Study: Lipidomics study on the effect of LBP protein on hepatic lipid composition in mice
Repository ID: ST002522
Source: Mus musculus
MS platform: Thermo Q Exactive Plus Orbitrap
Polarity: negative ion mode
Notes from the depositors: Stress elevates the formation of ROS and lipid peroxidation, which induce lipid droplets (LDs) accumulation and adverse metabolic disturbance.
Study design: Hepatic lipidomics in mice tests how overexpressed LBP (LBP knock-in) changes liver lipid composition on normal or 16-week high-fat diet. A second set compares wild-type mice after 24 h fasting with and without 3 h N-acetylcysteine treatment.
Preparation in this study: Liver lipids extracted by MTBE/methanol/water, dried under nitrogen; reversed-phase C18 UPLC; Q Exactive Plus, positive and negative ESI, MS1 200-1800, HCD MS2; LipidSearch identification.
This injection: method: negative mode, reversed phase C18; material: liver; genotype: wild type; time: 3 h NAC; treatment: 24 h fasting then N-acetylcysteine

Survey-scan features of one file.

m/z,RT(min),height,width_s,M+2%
231.9313,0.04,5.9e5,7,-
469.7810,0.04,4.2e5,2,-
511.7924,0.04,3.9e5,2,-
656.7151,0.04,3.7e5,2,25
465.7865,0.04,3.1e5,2,-
348.8590,0.04,2.9e5,2,-
802.5608,0.04,2.7e5,2,-
498.7843,0.04,2.4e5,2,-
500.7843,0.04,2.3e5,2,-
540.3304,0.04,2.1e5,2,-
539.7868,0.04,2.0e5,2,-
826.5610,0.04,1.7e5,2,-
252.9161,0.04,1.7e5,4,-
266.9682,0.04,1.4e5,4,-
804.5746,0.04,1.4e5,2,-
850.5605,0.04,1.2e5,2,-
494.7898,0.04,1.2e5,3,107
207.9305,0.04,1.1e5,5,-
553.8392,0.04,1.1e5,2,-
673.7052,0.04,1.1e5,3,-
366.9054,0.04,1.0e5,2,-
247.9828,0.04,1.0e5,5,-
304.8693,0.04,9.1e4,2,-
204.9400,0.04,8.2e4,2,-
830.5926,0.04,8.0e4,2,-
480.3098,0.04,7.2e4,3,-
202.9392,0.04,7.2e4,2,-
507.7986,0.04,6.9e4,4,-
509.7971,0.04,6.8e4,2,-
654.7199,0.04,6.8e4,2,-
236.9290,0.04,6.7e4,5,-
232.9312,0.04,5.7e4,5,-
205.9878,0.04,5.4e4,5,-
281.9497,0.04,5.4e4,5,-
522.1948,0.04,5.4e4,6,-
225.8969,0.04,6.3e5,8,-
239.9491,0.04,5.2e5,8,36
227.8940,0.04,2.0e5,8,-
242.8872,0.04,5.2e4,5,-
215.8680,0.06,2.7e5,8,-
215.8681,0.34,3.8e5,7,-
217.8651,0.34,2.5e5,8,-
229.9202,0.34,1.4e5,10,-
207.8363,0.34,1.1e5,10,-
231.9175,0.34,1.0e5,7,-
219.8449,0.34,6.7e4,14,-
205.8392,0.36,1.0e5,11,-
329.8458,0.43,5.6e4,16,-
225.7981,0.43,5.2e4,19,-
242.9056,0.63,3.7e5,30,-
274.8955,0.63,8.4e4,28,-
213.9183,0.63,6.0e4,31,-
287.9034,0.72,1.1e5,32,-
216.8457,0.72,7.2e4,30,-
215.8455,0.74,3.3e5,30,-
300.7840,0.74,2.7e5,22,12
201.8497,0.74,2.5e5,26,-
256.9061,0.74,1.9e5,26,-
303.8982,0.74,1.8e5,28,-
419.8751,0.74,1.8e5,19,-
216.8533,0.74,1.6e5,30,-
222.8405,0.74,1.4e5,22,-
358.8259,0.74,1.1e5,20,-
283.7813,0.74,1.1e5,18,-
243.9059,0.74,7.4e4,28,-
326.8881,0.77,1.5e5,22,-
244.8486,0.77,6.2e4,27,-
299.7761,0.79,5.3e5,20,15
312.8360,0.79,1.5e5,22,-
401.8806,0.79,1.1e5,19,-
297.7817,0.79,8.2e4,19,-
517.8008,0.79,7.7e4,15,22
200.8512,0.81,8.4e5,26,-
259.9005,0.81,3.8e5,28,-
202.8569,0.81,2.9e5,28,-
415.8813,0.81,2.1e5,19,-
228.8534,0.81,1.2e5,31,-
260.8984,0.81,1.0e5,24,-
243.9133,0.81,8.1e4,34,-
301.9554,0.81,5.9e4,27,-
340.9400,0.84,4.7e5,22,7
385.8858,0.84,1.0e5,20,-
213.0553,0.86,8.5e4,5,-
243.9528,0.86,7.3e4,32,-
356.9128,0.86,6.7e4,23,-
234.8195,0.88,2.6e5,5,-
443.8232,0.88,2.1e5,5,76
293.8695,0.88,1.3e5,28,35
219.8324,0.88,1.1e5,22,-
277.8745,0.88,1.0e5,13,-
221.8296,0.88,5.7e4,5,-
329.8459,0.90,8.3e4,6,-
235.8196,0.90,5.6e4,5,-
331.8430,0.90,5.2e4,8,-
212.9104,0.92,4.0e5,8,-
227.7951,0.92,2.5e5,7,-
466.1234,0.95,9.0e5,5,-
369.9239,0.95,7.3e5,4,-
377.0854,0.95,4.0e5,5,36
267.9442,0.95,3.8e5,5,-
299.9190,0.95,1.7e5,4,-
330.0464,0.95,1.6e5,5,-
223.9322,0.95,1.3e5,8,-
253.9651,0.95,7.2e4,12,-
306.0578,0.97,9.2e5,5,-
256.0495,0.97,8.1e5,7,-
404.9662,0.97,7.1e5,5,-
406.9636,0.97,6.5e5,5,-
392.0882,0.97,6.1e5,6,-
311.0087,0.97,6.0e5,5,-
283.0683,0.97,5.5e5,7,-
276.0406,0.97,4.3e5,5,-
234.9561,0.97,4.3e5,5,-
387.1145,0.97,4.2e5,8,-
286.0601,0.97,3.7e5,9,-
249.0220,0.97,3.4e5,7,-
381.0662,0.97,3.2e5,5,-
252.9489,0.97,3.2e5,5,-
321.0436,0.97,3.1e5,8,-
327.0234,0.97,2.8e5,5,-
303.0498,0.97,2.4e5,5,-
245.0430,0.97,2.4e5,7,-
208.9844,0.97,2.2e5,7,-
418.0005,0.97,2.2e5,6,-
401.0504,0.97,1.8e5,5,-
377.0699,0.97,1.7e5,7,-
429.1259,0.97,1.7e5,9,-
341.1087,0.97,1.7e5,9,-
564.9970,0.97,1.6e5,6,-
510.2530,0.97,1.3e5,9,-
549.1671,0.97,1.1e5,8,-
301.2196,0.97,1.1e5,16,-
228.0509,0.97,1.0e5,10,-
245.0963,0.97,9.5e4,5,-
339.0392,0.97,8.1e4,5,-
433.9744,0.97,7.7e4,5,-
256.0591,0.99,4.8e5,5,-
639.3000,0.99,4.5e5,7,-
496.2736,0.99,3.9e5,9,-
395.0955,0.99,3.5e5,5,-
334.0751,0.99,3.4e5,4,-
414.0701,0.99,2.7e5,7,-
342.9574,0.99,2.3e5,4,-
517.2824,0.99,2.1e5,8,-
340.9603,0.99,1.9e5,6,-
282.0842,0.99,1.9e5,8,-
305.9719,0.99,1.7e5,6,-
661.2820,0.99,1.5e5,7,-
424.0317,0.99,1.4e5,8,-
320.0076,0.99,1.0e5,5,-
599.1710,0.99,9.5e4,5,-
244.0586,0.99,9.1e4,9,-
229.1076,0.99,8.5e4,12,-
287.0011,0.99,6.4e4,5,-
298.0225,1.01,9.3e5,5,-
366.1089,1.01,9.2e5,5,-
335.0609,1.01,7.3e5,8,-
304.0705,1.01,6.9e5,5,-
582.2726,1.01,6.8e5,8,-
286.9779,1.01,4.4e5,8,-
278.0928,1.01,4.2e5,5,-
345.0970,1.01,4.0e5,5,-
325.0414,1.01,3.9e5,5,-
411.1059,1.01,3.8e5,5,-
734.2745,1.01,3.5e5,8,-
333.0936,1.01,2.9e5,9,-
313.9968,1.01,2.7e5,5,-
337.0943,1.01,2.6e5,5,-
422.1278,1.01,2.5e5,5,-
688.2839,1.01,2.5e5,6,-
259.9821,1.01,2.3e5,6,-
518.1789,1.01,2.3e5,5,-
352.0820,1.01,2.1e5,4,-
218.1030,1.01,2.0e5,6,-
311.0496,1.01,2.0e5,8,-
440.1623,1.01,1.6e5,5,-
231.1236,1.01,1.4e5,7,-
380.0655,1.01,1.4e5,6,-
282.0281,1.01,1.2e5,5,-
699.3072,1.01,1.2e5,4,-
323.0883,1.01,1.2e5,6,-
262.1295,1.01,1.0e5,9,-
276.9866,1.01,9.7e4,7,-
206.0454,1.01,9.3e4,8,-
422.9528,1.01,9.3e4,5,-
227.0921,1.01,8.9e4,12,-
463.1368,1.01,8.8e4,8,-
228.1602,1.01,7.9e4,20,-
292.1402,1.01,7.8e4,12,-
294.9504,1.01,7.5e4,7,-
208.0645,1.01,7.0e4,7,-
829.4144,1.01,6.9e4,8,-
543.1807,1.01,6.9e4,9,-
531.2991,1.01,6.6e4,12,-
227.0667,1.01,5.9e4,8,-
257.1393,1.01,5.3e4,12,-
241.1079,1.01,5.1e4,21,-
253.0504,1.03,7.3e5,8,-
269.0877,1.03,5.3e5,5,-
313.1081,1.03,4.8e5,7,-
457.0960,1.03,4.8e5,8,-
277.1226,1.03,3.5e5,8,-
328.1070,1.03,2.7e5,5,-
351.0346,1.03,2.5e5,8,-
225.0611,1.03,2.5e5,9,-
219.0132,1.03,2.1e5,8,-
343.1397,1.03,2.1e5,7,-
248.9609,1.03,2.1e5,7,-
277.0588,1.03,2.0e5,8,-
566.2780,1.03,1.8e5,8,-
383.1972,1.03,1.5e5,5,-
288.0757,1.03,1.5e5,7,-
222.0980,1.03,1.5e5,9,-
266.0884,1.03,1.4e5,10,-
207.9682,1.03,1.3e5,9,-
273.0773,1.03,1.3e5,7,-
248.0539,1.03,1.1e5,8,-
310.1255,1.03,1.1e5,9,-
220.0822,1.03,1.0e5,8,-
343.9435,1.03,9.6e4,5,-
321.9460,1.03,9.5e4,7,-
203.0182,1.03,9.1e4,8,-
271.0700,1.03,9.0e4,7,-
241.0826,1.03,8.3e4,5,-
293.0334,1.03,8.2e4,8,-
438.1703,1.03,7.7e4,7,-
455.1015,1.03,7.6e4,9,-
239.0924,1.03,7.3e4,15,-
310.1147,1.03,7.2e4,8,-
545.2758,1.03,6.8e4,7,-
223.0971,1.03,6.6e4,25,-
241.0504,1.03,5.8e4,7,-
249.1130,1.03,5.2e4,12,-
257.0819,1.06,7.6e5,8,-
620.2974,1.06,6.7e5,8,-
283.0609,1.06,5.9e5,8,-
255.0661,1.06,5.0e5,7,-
450.1916,1.06,5.0e5,8,-
269.0454,1.06,4.9e5,8,-
307.0840,1.06,4.2e5,7,-
277.0734,1.06,3.4e5,12,-
341.0123,1.06,3.1e5,8,-
312.0948,1.06,2.9e5,8,-
598.2465,1.06,2.5e5,8,-
574.2917,1.06,2.4e5,7,-
346.1229,1.06,2.3e5,9,-
564.1693,1.06,2.0e5,7,-
404.1861,1.06,1.9e5,7,-
261.9784,1.06,1.8e5,17,-
484.1758,1.06,1.6e5,7,-
285.0766,1.06,1.4e5,8,-
343.1187,1.06,1.4e5,7,-
691.3347,1.06,1.3e5,5,-
397.0383,1.06,1.2e5,8,-
225.1128,1.06,1.2e5,15,-
413.2181,1.06,1.2e5,17,-
306.0878,1.06,1.2e5,4,-
299.0986,1.06,1.1e5,17,-
448.0640,1.06,1.0e5,8,-
391.1544,1.06,1.0e5,9,-
216.0306,1.06,9.7e4,5,-
232.0593,1.06,9.4e4,8,-
374.1752,1.06,8.6e4,7,-
214.0232,1.06,8.4e4,12,-
275.1069,1.06,7.9e4,9,-
423.2750,1.06,7.4e4,9,-
289.0536,1.06,7.1e4,8,-
1126.3747,1.06,6.7e4,24,-
264.0280,1.06,6.4e4,9,-
285.1704,1.06,6.0e4,4,-
437.2180,1.06,6.0e4,8,-
299.1288,1.06,5.9e4,7,-
235.0974,1.06,5.8e4,7,-
300.1929,1.06,5.6e4,7,-
316.9475,1.06,5.6e4,8,-
333.9997,1.06,5.3e4,16,-
281.0453,1.08,3.0e5,11,-
369.2280,1.08,2.8e5,12,-
393.2284,1.08,1.3e5,13,-
327.0330,1.08,1.2e5,8,-
287.0924,1.08,1.2e5,7,-
374.2658,1.08,9.5e4,9,-
1124.3775,1.08,9.3e4,13,-
313.1193,1.08,8.7e4,7,-
276.0771,1.08,8.4e4,11,-
332.9218,1.08,8.3e4,11,-
291.0707,1.08,8.2e4,13,-
221.0815,1.08,7.9e4,15,-
389.1969,1.08,7.4e4,9,-
209.0814,1.08,7.1e4,12,-
469.2803,1.08,7.0e4,9,-
367.2124,1.08,6.7e4,12,-
380.2304,1.08,6.5e4,8,-
376.2340,1.08,6.4e4,8,-
582.2501,1.08,6.4e4,9,-
427.9047,1.08,6.0e4,8,-
422.0579,1.08,6.0e4,8,-
484.8707,1.08,5.2e4,11,-
281.1393,1.08,5.2e4,12,-
267.0663,1.10,9.2e5,9,-
391.2126,1.10,3.3e5,9,-
242.1760,1.10,2.6e5,11,-
301.1081,1.10,2.1e5,9,-
327.2176,1.10,1.4e5,18,-
366.9913,1.10,1.0e5,8,-
313.2021,1.10,7.1e4,12,-
330.2066,1.10,6.2e4,8,-
433.9597,1.10,5.5e4,8,-
533.3122,1.12,3.0e5,9,-
232.0434,1.12,1.7e5,9,-
264.9343,1.12,1.0e5,16,-
348.8956,1.12,1.0e5,12,-
223.1336,1.12,8.1e4,24,-
279.1023,1.12,8.0e4,9,-
285.1131,1.12,7.7e4,9,-
361.2020,1.12,7.4e4,11,-
280.9083,1.12,7.1e4,12,-
427.1972,1.12,6.9e4,9,-
416.8831,1.12,6.8e4,12,-
538.3489,1.12,6.8e4,11,-
568.8325,1.12,5.7e4,7,-
489.3223,1.12,5.3e4,9,-
405.2646,1.15,3.1e5,11,-
475.2678,1.15,2.4e5,12,-
253.0868,1.15,2.3e5,11,-
267.1601,1.15,9.5e4,18,-
628.3258,1.15,7.8e4,15,-
488.2401,1.15,7.3e4,12,-
500.8445,1.15,6.7e4,15,-
402.2496,1.15,6.4e4,8,-
532.2335,1.15,5.8e4,8,-
432.8571,1.15,5.6e4,16,-
265.9042,1.15,5.2e4,9,-
451.2701,1.17,5.6e5,11,-
371.0227,1.17,4.0e5,10,-
491.2417,1.17,3.8e5,11,11
428.2652,1.17,3.0e5,11,-
374.2446,1.17,2.3e5,10,-
404.2654,1.17,1.3e5,12,-
501.3225,1.17,8.8e4,15,-
651.4120,1.17,8.2e4,10,-
471.3117,1.17,7.4e4,15,-
375.2176,1.17,6.2e4,14,-
364.8696,1.17,6.0e4,16,-
580.3267,1.17,5.7e4,11,-
353.2333,1.19,5.6e5,11,-
420.2504,1.19,3.7e5,10,-
377.2332,1.19,3.2e5,11,-
331.1915,1.19,1.4e5,12,-
236.0782,1.19,1.2e5,11,-
601.2474,1.19,1.1e5,12,-
329.1759,1.19,1.0e5,11,-
349.2020,1.19,9.9e4,15,-
325.2020,1.19,8.4e4,18,-
255.1026,1.19,7.3e4,11,-
243.9679,1.19,6.8e4,22,-
295.0245,1.19,6.4e4,10,-
393.2646,1.19,5.2e4,10,-
430.2810,1.21,3.9e5,11,-
267.1138,1.21,3.5e5,12,-
351.2176,1.21,1.8e5,15,-
379.2491,1.21,1.5e5,11,-
395.2439,1.21,1.2e5,9,-
540.2736,1.21,1.2e5,16,-
331.2489,1.21,9.3e4,11,-
257.1756,1.21,9.1e4,31,-
499.3081,1.21,8.2e4,14,-
355.2492,1.21,7.9e4,11,-
307.1914,1.21,6.8e4,16,-
211.1335,1.21,6.3e4,28,-
304.0470,1.21,5.9e4,10,-
516.8182,1.21,5.7e4,14,-
726.1038,1.21,5.3e4,11,-
241.1806,1.23,3.7e5,12,-
221.1543,1.23,2.0e5,11,-
459.2025,1.23,1.5e5,14,-
309.1718,1.23,1.3e5,14,-
372.1845,1.23,1.3e5,11,-
513.1221,1.23,1.0e5,14,-
297.1528,1.23,9.0e4,11,-
220.1464,1.23,7.8e4,10,-
473.3273,1.23,5.1e4,18,-
236.1051,1.26,3.2e5,11,-
431.1838,1.26,2.7e5,10,-
371.2439,1.26,1.0e5,10,-
209.1178,1.26,5.9e4,31,-
239.1286,1.28,8.5e5,11,-
456.2965,1.28,3.4e5,12,-
267.1964,1.28,3.2e5,11,-
359.2226,1.28,2.5e5,14,-
335.2228,1.28,2.4e5,20,-
397.2233,1.28,1.1e5,16,-
333.2070,1.28,1.1e5,16,-
287.2225,1.28,9.2e4,22,-
511.2147,1.28,7.5e4,12,-
361.1636,1.28,6.9e4,12,-
381.2646,1.28,6.1e4,11,-
393.1007,1.28,5.8e4,15,-
237.1493,1.28,5.2e4,12,-
311.2227,1.30,7.8e5,14,-
